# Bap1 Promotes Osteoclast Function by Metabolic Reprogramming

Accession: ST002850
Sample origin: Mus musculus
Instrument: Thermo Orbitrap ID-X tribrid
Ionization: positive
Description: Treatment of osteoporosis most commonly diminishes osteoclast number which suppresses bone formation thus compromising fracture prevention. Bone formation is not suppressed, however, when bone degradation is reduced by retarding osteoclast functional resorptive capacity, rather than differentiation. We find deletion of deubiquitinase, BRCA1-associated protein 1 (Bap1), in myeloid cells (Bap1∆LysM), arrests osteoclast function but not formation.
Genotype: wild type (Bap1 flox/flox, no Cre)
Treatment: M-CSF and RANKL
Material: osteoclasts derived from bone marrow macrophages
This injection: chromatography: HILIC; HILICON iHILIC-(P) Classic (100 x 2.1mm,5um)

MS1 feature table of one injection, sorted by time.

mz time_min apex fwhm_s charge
195.088 3.35 2.2e4 18 -
107.049 3.35 2.0e4 21 -
167.083 3.35 1.5e4 14 -
106.086 3.35 1.4e4 12 -
160.097 3.35 1.3e4 12 -
329.182 3.35 1.2e4 20 -
325.201 3.35 1.1e4 30 -
487.251 3.35 1.1e4 19 -
103.056 3.35 1.0e4 9 -
304.150 3.35 1.0e4 36 -
227.128 3.35 9.6e3 34 -
164.092 3.35 8.3e3 32 -
172.133 3.35 7.4e3 20 -
455.189 3.38 6.4e4 11 -
166.091 3.38 4.4e4 14 -
500.356 3.38 3.2e4 14 -
118.067 3.38 2.8e4 20 -
237.087 3.38 2.7e4 21 -
166.092 3.38 2.7e4 14 -
724.528 3.38 1.3e4 19 -
108.056 3.38 1.1e4 25 -
269.175 3.38 1.0e4 14 -
469.256 3.38 9.7e3 16 -
144.066 3.38 9.5e3 25 -
353.125 3.38 9.1e3 14 -
342.185 3.38 8.3e3 25 -
228.098 3.41 1.7e5 12 1
368.425 3.41 1.7e5 9 1
173.478 3.41 5.1e4 16 -
501.054 3.41 3.8e4 21 -
497.060 3.41 3.6e4 21 -
95.024 3.41 2.1e4 12 -
388.394 3.41 2.0e4 7 -
227.139 3.41 1.8e4 30 -
660.064 3.41 1.7e4 30 -
113.048 3.41 1.6e4 12 -
147.113 3.41 1.6e4 11 -
439.186 3.41 1.5e4 7 -
658.340 3.41 1.5e4 14 -
342.177 3.41 1.2e4 20 -
290.160 3.41 1.0e4 11 -
188.070 3.41 9.8e3 43 -
148.087 3.41 9.7e3 12 -
288.006 3.41 7.6e3 12 -
570.329 3.44 9.6e4 18 1
166.097 3.44 4.2e4 35 -
350.219 3.44 4.0e4 14 -
461.254 3.44 3.9e4 11 -
89.071 3.44 3.0e4 14 -
441.250 3.44 2.3e4 16 -
190.107 3.44 1.1e4 25 -
661.319 3.44 9.1e3 16 -
94.040 3.44 8.9e3 12 -
184.072 3.44 8.3e3 14 -
146.081 3.44 7.8e3 18 -
139.112 3.44 6.7e3 32 -
448.051 3.47 4.6e4 23 -
310.140 3.47 2.3e4 32 -
419.552 3.47 1.9e4 14 -
720.019 3.47 1.6e4 46 -
239.139 3.47 1.4e4 62 -
180.138 3.47 1.4e4 12 -
397.045 3.47 1.3e4 11 -
181.122 3.47 1.2e4 12 -
319.140 3.47 9.4e3 9 -
472.324 3.47 8.7e3 11 -
285.047 3.50 2.0e5 26 -
444.057 3.50 7.8e4 25 -
127.073 3.50 4.7e4 14 -
340.394 3.50 4.6e4 9 -
552.060 3.50 4.3e4 18 -
395.048 3.50 3.2e4 28 -
339.048 3.50 3.0e4 18 -
556.054 3.50 2.1e4 16 -
433.248 3.50 2.1e4 14 -
130.086 3.50 1.9e4 12 -
716.025 3.50 1.7e4 37 -
450.048 3.50 1.6e4 27 -
365.550 3.50 1.4e4 7 -
189.087 3.50 1.3e4 67 -
374.284 3.50 1.2e4 16 -
434.225 3.50 1.2e4 16 -
495.063 3.50 1.0e4 18 -
152.107 3.50 9.0e3 23 -
169.086 3.50 8.7e3 9 -
298.347 3.53 1.2e5 11 1
389.057 3.53 2.5e4 25 -
607.060 3.53 2.2e4 12 -
234.041 3.53 1.8e4 28 -
337.051 3.53 1.7e4 14 -
543.386 3.53 1.7e4 16 -
214.253 3.53 1.6e4 16 -
562.308 3.56 3.4e4 23 -
551.062 3.56 2.8e4 14 -
408.269 3.56 2.7e4 24 -
343.006 3.56 1.7e4 21 -
341.045 3.56 1.5e4 25 -
213.113 3.56 8.5e3 12 -
554.057 3.59 3.8e4 18 -
553.059 3.59 3.5e4 16 -
